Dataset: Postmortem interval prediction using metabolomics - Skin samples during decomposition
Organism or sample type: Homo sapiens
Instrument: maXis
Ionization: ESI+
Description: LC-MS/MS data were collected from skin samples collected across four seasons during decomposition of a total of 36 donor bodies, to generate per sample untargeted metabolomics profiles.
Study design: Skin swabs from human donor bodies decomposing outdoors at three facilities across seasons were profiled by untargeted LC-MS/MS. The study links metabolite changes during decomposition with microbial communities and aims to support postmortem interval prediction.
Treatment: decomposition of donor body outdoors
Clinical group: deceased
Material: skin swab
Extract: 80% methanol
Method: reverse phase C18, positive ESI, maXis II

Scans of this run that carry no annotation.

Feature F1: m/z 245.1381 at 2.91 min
strong (>30%): 229.104 228.142 227.130 226.112 212.135 209.115 189.112 161.097 152.123 125.101
medium (5-30%): 184.099 178.989 167.105 120.972

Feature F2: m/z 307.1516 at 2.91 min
strong (>30%): 307.151
medium (5-30%): 305.138 291.156 290.130 289.137 181.045 167.063 145.059 127.026
weak (<5%): 291.130 283.146 234.135 199.115 182.058

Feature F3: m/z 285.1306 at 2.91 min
strong (>30%): 285.129 99.042
medium (5-30%): 283.144 267.198 267.158 267.134 265.151 243.044 211.091 195.172 165.162 157.104 101.062 83.088

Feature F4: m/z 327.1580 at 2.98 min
strong (>30%): 325.200 325.158 309.168 301.139 295.132 229.050 225.104 164.080 163.076 137.065 109.102
medium (5-30%): 283.120 210.122 175.078

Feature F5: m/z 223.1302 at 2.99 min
strong (>30%): 223.131
medium (5-30%): 207.134 190.023 166.087 163.111 159.961 152.086 107.074
weak (<5%): 219.060 201.087 192.011 181.114 167.913 99.047

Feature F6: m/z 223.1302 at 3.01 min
strong (>30%): 223.129
medium (5-30%): 207.128 207.079 205.124 184.154 97.995
weak (<5%): 207.036 165.091 164.087 139.076 135.086 133.094 125.101 105.028

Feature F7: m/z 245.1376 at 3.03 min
strong (>30%): 228.141 227.121 198.192 198.166 189.116 161.053 98.099
medium (5-30%): 228.070 208.144 200.204 197.012 162.136 121.074 95.070

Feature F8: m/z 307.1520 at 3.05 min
strong (>30%): 307.154
weak (<5%): 305.247 305.137 289.117 273.137 270.123 265.128 264.171 249.112 231.091 230.061 199.173 164.080 127.040

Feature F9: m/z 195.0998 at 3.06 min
strong (>30%): 195.098
medium (5-30%): 193.039 179.065 172.964 167.048 166.099 157.104 151.101 135.126 133.100 107.086

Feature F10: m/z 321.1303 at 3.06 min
strong (>30%): 321.129
medium (5-30%): 275.087 272.085 265.160 262.154 245.131 211.031 204.102 198.990 185.095 150.093 122.038 105.040 101.063

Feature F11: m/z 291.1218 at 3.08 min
strong (>30%): 291.121
medium (5-30%): 289.106 253.130 204.068
weak (<5%): 283.026 269.034 255.119 215.129 189.134 187.038 177.095 169.086 151.112 119.084

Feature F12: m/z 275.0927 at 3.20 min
strong (>30%): 275.095 169.052 107.050
medium (5-30%): 259.126 248.966 245.067 233.108 201.157 170.096 163.037 144.097 125.097 121.004 105.067

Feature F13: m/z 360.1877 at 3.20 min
strong (>30%): 164.081 163.078
medium (5-30%): 341.141 325.160 322.136 311.134 303.133 296.059 245.051 241.112 233.123 197.116 175.044 107.031

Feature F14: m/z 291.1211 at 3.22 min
strong (>30%): 291.119
medium (5-30%): 289.142 285.079 271.163 253.123 245.127 215.141 213.102 197.008 193.078 184.989 159.798 157.128 105.035

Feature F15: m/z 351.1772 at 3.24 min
strong (>30%): 349.215 349.148 316.200
medium (5-30%): 335.184 268.090 258.088 237.065 219.116 164.068 159.076 151.089 144.117 125.098 105.022

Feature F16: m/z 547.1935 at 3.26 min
strong (>30%): 337.104
medium (5-30%): 338.108 233.078 181.049
weak (<5%): 344.101 343.102 337.163 199.054 186.084 185.078 182.053

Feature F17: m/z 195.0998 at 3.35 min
strong (>30%): 195.096
medium (5-30%): 177.082 153.155 127.074 123.118 106.039

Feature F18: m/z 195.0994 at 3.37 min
strong (>30%): 195.099
medium (5-30%): 133.073 105.035
weak (<5%): 177.132 151.079 134.014

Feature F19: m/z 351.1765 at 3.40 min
strong (>30%): 349.206 349.155 349.120 293.137 235.100 185.121
medium (5-30%): 333.242 333.194 333.145 273.153 271.159 245.065 195.130 195.101

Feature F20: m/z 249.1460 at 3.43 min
strong (>30%): 249.145
medium (5-30%): 237.079 230.127 220.064 215.019 202.089 177.157 173.139 165.132 161.097 157.060 151.073 116.066 97.068

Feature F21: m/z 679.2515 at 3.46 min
strong (>30%): 365.135 337.105
medium (5-30%): 367.205 366.142 365.191 338.105 337.040 335.122
weak (<5%): 351.187 347.185 339.115 337.167 336.170 335.182

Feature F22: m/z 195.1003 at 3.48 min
strong (>30%): 195.098
medium (5-30%): 193.027 179.102 177.088 119.087 113.958 105.035 95.093 89.054
weak (<5%): 177.139 172.080 124.162

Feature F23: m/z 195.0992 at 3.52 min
strong (>30%): 195.098
medium (5-30%): 190.023 177.114 123.075 119.061

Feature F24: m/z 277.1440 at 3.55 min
strong (>30%): 277.145
medium (5-30%): 261.098 260.103 255.095 243.173 239.114 225.149 223.136 215.114 203.050 123.121 123.043 105.028 95.085

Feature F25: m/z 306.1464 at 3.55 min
strong (>30%): 288.166 287.214 287.170 270.187 265.123 233.157 221.095 219.118 215.173 203.045 190.922 125.054 109.061 107.091

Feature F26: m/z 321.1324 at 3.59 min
strong (>30%): 319.119 319.090 299.096 285.174 281.139 262.125 219.119 219.095 205.075 173.121 162.994 151.077 123.046 109.069

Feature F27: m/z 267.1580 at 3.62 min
strong (>30%): 267.155
medium (5-30%): 263.068 249.148 247.231 237.083 233.143 227.052 203.039 176.101 167.116 155.016 151.076 127.122 123.041

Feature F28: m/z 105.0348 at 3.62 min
strong (>30%): 105.036
weak (<5%): 96.976

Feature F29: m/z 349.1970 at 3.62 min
strong (>30%): 349.199
medium (5-30%): 347.182 209.113
weak (<5%): 313.172 269.207 253.132 235.063 211.124 207.091 174.092 171.105 155.098 101.059 97.066

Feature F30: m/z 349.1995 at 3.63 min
strong (>30%): 349.198
medium (5-30%): 347.184 333.209 329.148 313.172 289.186 211.138 189.101 181.048 153.090 140.060 91.054
weak (<5%): 277.141 155.102

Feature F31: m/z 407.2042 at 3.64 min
strong (>30%): 407.204
medium (5-30%): 405.190 371.204 340.214 279.110 251.112 235.087 233.160 233.082 207.104 202.150 195.092 149.059 93.072

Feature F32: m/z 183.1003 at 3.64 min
strong (>30%): 183.098
medium (5-30%): 165.098 160.202 159.953 159.935 155.150 148.983 137.107 127.091 124.045 113.944 109.106 94.072 91.053

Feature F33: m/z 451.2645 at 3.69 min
strong (>30%): 449.260 449.208
medium (5-30%): 449.161 449.122 433.252 363.222 295.154 243.106 239.144 235.086 233.101 196.098 185.090 165.089

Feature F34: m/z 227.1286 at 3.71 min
strong (>30%): 211.096 209.158 163.150 145.106 119.088 111.081
medium (5-30%): 211.135 211.064 190.169 185.095 185.038 153.094 150.053 127.063

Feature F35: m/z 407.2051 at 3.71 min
strong (>30%): 407.202 405.185
medium (5-30%): 405.225 405.149 389.189 373.177 339.222 279.154 251.121 249.147 233.076 219.108 193.030 137.069

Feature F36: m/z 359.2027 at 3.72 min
strong (>30%): 163.074
medium (5-30%): 333.183 310.121 307.138 239.096 236.093 215.136 193.085 188.987 151.032 149.060 141.052 105.032 91.048

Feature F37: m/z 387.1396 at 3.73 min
strong (>30%): 385.179 385.142 369.120 351.133 217.082
medium (5-30%): 385.228 370.125 338.116 305.125 241.128 234.062 227.142 217.031 207.072

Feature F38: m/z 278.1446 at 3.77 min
strong (>30%): 275.086 273.113 270.136 261.170 260.180 245.102 245.036 239.112 222.108 203.126 195.100 175.154 143.082 117.061

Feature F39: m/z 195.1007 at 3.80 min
strong (>30%): 195.099
medium (5-30%): 179.115
weak (<5%): 123.112 113.964

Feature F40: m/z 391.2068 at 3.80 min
strong (>30%): 391.209 389.196
medium (5-30%): 352.212 335.051 317.167 252.118 251.135 233.081 229.160 179.107 171.019 149.003 125.063 109.068

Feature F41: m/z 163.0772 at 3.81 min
strong (>30%): 135.088 106.036 105.038 90.065
medium (5-30%): 119.019

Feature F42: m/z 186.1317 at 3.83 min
strong (>30%): 181.137 170.057 169.125 167.118 167.082 163.090 145.106 125.094 99.075

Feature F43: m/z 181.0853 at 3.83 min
strong (>30%): 176.041 165.093 165.059 163.079 157.007 141.959 121.060 116.982 107.088 105.042

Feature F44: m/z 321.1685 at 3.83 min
strong (>30%): 321.167
medium (5-30%): 319.155 297.140 285.151 265.156 261.111 227.143 227.112 215.135 215.017 203.074 187.143 185.131 91.054

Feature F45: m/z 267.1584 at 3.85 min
strong (>30%): 267.155
medium (5-30%): 265.142 251.084 249.136 249.123 248.132 245.061 241.029 229.056 208.077 175.114 150.098 149.103 95.051

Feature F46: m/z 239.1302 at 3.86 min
strong (>30%): 239.130 163.076
medium (5-30%): 223.122 221.183 205.063 204.113 203.124 183.056 181.081 175.075 117.094 105.037 95.088 95.072

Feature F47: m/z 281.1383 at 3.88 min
strong (>30%): 281.134 279.192 279.153 263.234 263.195 263.172 261.181 247.239 227.204 201.163 181.164 129.090 112.119 111.077

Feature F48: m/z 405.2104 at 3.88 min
strong (>30%): 403.208 388.208 387.209 387.155 245.139 233.080 231.126 213.109 163.072
medium (5-30%): 403.154 367.256 227.135 199.101 191.027

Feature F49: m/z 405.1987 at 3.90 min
strong (>30%): 387.200 387.161 227.131
medium (5-30%): 403.164 388.212 369.200 246.146 245.141 228.131 227.083 217.110 214.107 199.089 189.109

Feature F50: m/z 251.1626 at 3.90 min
strong (>30%): 251.161
medium (5-30%): 235.141 233.173 199.009 191.147 191.107 191.063 175.114 173.016 167.071 155.077 99.082
weak (<5%): 217.142 187.140

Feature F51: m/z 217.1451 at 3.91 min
strong (>30%): 215.025 210.101 204.056 201.100 200.106 199.105 163.122 161.015 153.117 135.097 107.085 105.035
medium (5-30%): 187.116 172.954

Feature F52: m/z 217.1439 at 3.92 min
strong (>30%): 217.140
medium (5-30%): 199.136 170.090 163.107 135.116 112.083 107.082 105.030 97.079 93.073

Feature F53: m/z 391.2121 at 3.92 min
strong (>30%): 391.211 389.189 373.219
medium (5-30%): 389.137 374.226 355.215 233.072 231.124 214.101 213.117 203.128 129.092 127.077 111.083

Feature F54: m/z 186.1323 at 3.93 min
strong (>30%): 186.133
medium (5-30%): 182.137 181.126 169.090 167.124 167.102 163.104 151.115 149.140 145.062 127.102 113.059 105.005 95.072

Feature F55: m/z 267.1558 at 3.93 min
strong (>30%): 265.202 256.106 251.140 249.142 249.107 245.042 138.059 133.106 121.106 121.052 115.093 110.076 105.035 95.040

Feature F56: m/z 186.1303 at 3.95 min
strong (>30%): 186.127 181.127 163.122 144.141
medium (5-30%): 182.117 179.984 167.147 167.107 164.103 146.095 109.097
weak (<5%): 145.095

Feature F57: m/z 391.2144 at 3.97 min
strong (>30%): 389.184 373.187 373.151 356.179 319.179 317.128 311.212 293.215 286.166 269.128 263.160 261.122 149.024 113.059

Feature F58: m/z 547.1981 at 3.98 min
strong (>30%): 337.106
medium (5-30%): 338.114 233.078
weak (<5%): 545.244 491.243 339.181 339.099 335.173 309.170 307.187 273.158 261.110 234.073 133.090

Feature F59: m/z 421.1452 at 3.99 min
strong (>30%): 421.148 419.230
medium (5-30%): 419.142 405.236 385.195 363.168 320.185 293.157 235.097 229.141 222.125 173.029
weak (<5%): 232.101 149.033

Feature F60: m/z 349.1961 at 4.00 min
strong (>30%): 349.191
medium (5-30%): 347.248 347.162 333.214 331.211 329.167 327.169 291.130 243.142 233.099 191.101 177.074 175.077 140.050

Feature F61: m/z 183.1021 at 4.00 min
strong (>30%): 183.099
medium (5-30%): 177.987 159.971 159.908 149.135 147.111 141.969 141.955 141.068 137.098 123.085 123.050 115.978 97.974

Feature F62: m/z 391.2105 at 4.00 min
strong (>30%): 391.206 389.202
medium (5-30%): 373.231 373.219 371.163 357.194 293.213 289.145 275.089 267.127 243.028 225.089 181.119 99.045

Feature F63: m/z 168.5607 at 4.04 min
strong (>30%): 105.036 105.017
medium (5-30%): 151.054 133.014 123.082 115.006

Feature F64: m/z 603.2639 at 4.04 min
strong (>30%): 365.136
medium (5-30%): 366.134 261.111
weak (<5%): 367.185 366.067 363.204 363.165 262.119

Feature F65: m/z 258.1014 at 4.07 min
strong (>30%): 240.133 195.132 181.105 165.084 164.077 163.070 160.990 105.039 101.057 95.090 89.064
medium (5-30%): 248.096 239.129 106.034

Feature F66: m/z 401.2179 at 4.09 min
strong (>30%): 401.221
medium (5-30%): 399.293 399.081 383.200 381.243 331.216 296.225 279.066 251.140 207.123 179.096 168.071 160.087 143.093

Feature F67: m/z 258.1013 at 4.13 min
strong (>30%): 240.128 164.083 163.079 105.033
medium (5-30%): 240.199 215.021 198.183 197.012 181.076 165.076 163.053 118.094 117.091 95.094

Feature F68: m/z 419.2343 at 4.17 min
strong (>30%): 419.233 417.225 401.213
medium (5-30%): 402.207 383.194 342.199 263.132 256.153 252.173 241.137 225.109 211.103 209.079 167.066

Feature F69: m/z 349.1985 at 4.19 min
strong (>30%): 347.149 347.107 313.205 295.231 279.149 277.216 267.108 207.054 183.106 176.158 173.120 169.104 167.129 165.135

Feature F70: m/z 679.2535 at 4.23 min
strong (>30%): 365.136 337.107
medium (5-30%): 367.198 366.146 338.112
weak (<5%): 643.375 482.269 433.228 407.108 363.155 356.203 335.152 283.129 189.114

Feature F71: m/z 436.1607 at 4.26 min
strong (>30%): 436.165 235.134
medium (5-30%): 434.259 434.175 433.246 377.153 377.109 317.123 265.138 234.108 227.135 208.070 175.122 99.040

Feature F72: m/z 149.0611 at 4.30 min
strong (>30%): 149.060 105.033

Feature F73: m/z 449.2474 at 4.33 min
strong (>30%): 449.252 447.235 415.230 245.138 227.128
medium (5-30%): 447.194 416.248 397.228 245.107 245.081 205.090 189.118 171.105 85.068

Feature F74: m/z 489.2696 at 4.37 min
strong (>30%): 471.255 245.141 233.078 227.128
medium (5-30%): 487.247 487.170 473.246 453.263 301.167 283.150 261.102 261.054 261.034 246.142

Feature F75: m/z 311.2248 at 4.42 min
strong (>30%): 311.221 293.204 293.180 277.178
medium (5-30%): 309.185 294.206 275.190 269.096 235.133 215.131 209.111 183.119 171.123 169.091

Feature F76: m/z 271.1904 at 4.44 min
strong (>30%): 256.178 255.148 253.169 253.145 252.177 247.225 247.093 235.175 229.211 211.125 210.983 193.199 193.148 149.057

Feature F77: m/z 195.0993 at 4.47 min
strong (>30%): 195.099
medium (5-30%): 177.171 140.052 139.046 133.096 121.100 121.036 82.991

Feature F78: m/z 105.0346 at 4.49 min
strong (>30%): 105.035
medium (5-30%): 95.048

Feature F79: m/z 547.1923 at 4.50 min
strong (>30%): 337.106
medium (5-30%): 339.071 338.110 338.068 233.082 231.093 225.113
weak (<5%): 545.272 355.158 336.999 335.180 267.153 261.107 109.101

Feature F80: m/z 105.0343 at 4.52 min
strong (>30%): 105.074 105.038
medium (5-30%): 105.018

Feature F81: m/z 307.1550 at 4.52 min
strong (>30%): 305.135 294.210 285.015 242.076 218.079 215.143 193.160 171.113 167.058 163.080 156.104 151.101 133.087 105.033

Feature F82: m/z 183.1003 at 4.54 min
strong (>30%): 183.104
medium (5-30%): 169.049 165.093 149.978 139.114 123.040 90.944

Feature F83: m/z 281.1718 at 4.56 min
strong (>30%): 281.171
medium (5-30%): 265.203 263.187 263.166 263.143 211.074 203.127 195.184 181.120 181.058 165.120 151.110 149.144 107.046

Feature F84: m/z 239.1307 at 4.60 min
strong (>30%): 163.078
medium (5-30%): 239.131 193.162 180.141 123.047 117.076 106.029 105.033 95.083 83.083
weak (<5%): 205.166 179.098 163.031 147.118

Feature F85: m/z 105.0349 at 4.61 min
strong (>30%): 105.035
medium (5-30%): 77.021

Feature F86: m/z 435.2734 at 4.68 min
strong (>30%): 433.250 375.207
medium (5-30%): 433.185 419.241 399.232 335.179 245.078 239.094 233.076 225.071 213.122 207.102 185.122 125.080

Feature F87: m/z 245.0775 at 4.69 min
strong (>30%): 245.074
medium (5-30%): 243.097 226.073 203.110 124.084
weak (<5%): 140.993

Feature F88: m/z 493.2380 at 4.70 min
strong (>30%): 491.286 249.143 249.106 233.083 222.073 181.093 165.085
medium (5-30%): 490.224 349.138 336.226 335.182 194.158 183.092 153.094

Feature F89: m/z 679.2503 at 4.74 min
strong (>30%): 365.137 337.106
medium (5-30%): 366.137 366.096 365.233 338.102
weak (<5%): 677.418 676.337 627.102 373.149 366.055 363.156 339.111 335.197

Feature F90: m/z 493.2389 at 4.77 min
strong (>30%): 493.244
medium (5-30%): 491.287 491.240 417.238 377.223 361.209 337.057 306.143 281.178 278.187 269.141 262.111 179.188 171.073

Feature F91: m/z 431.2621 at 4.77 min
strong (>30%): 414.261 413.249 411.257 275.107 245.132 243.158 227.130 213.108 189.114
medium (5-30%): 395.225 331.219 312.082 286.121 113.095
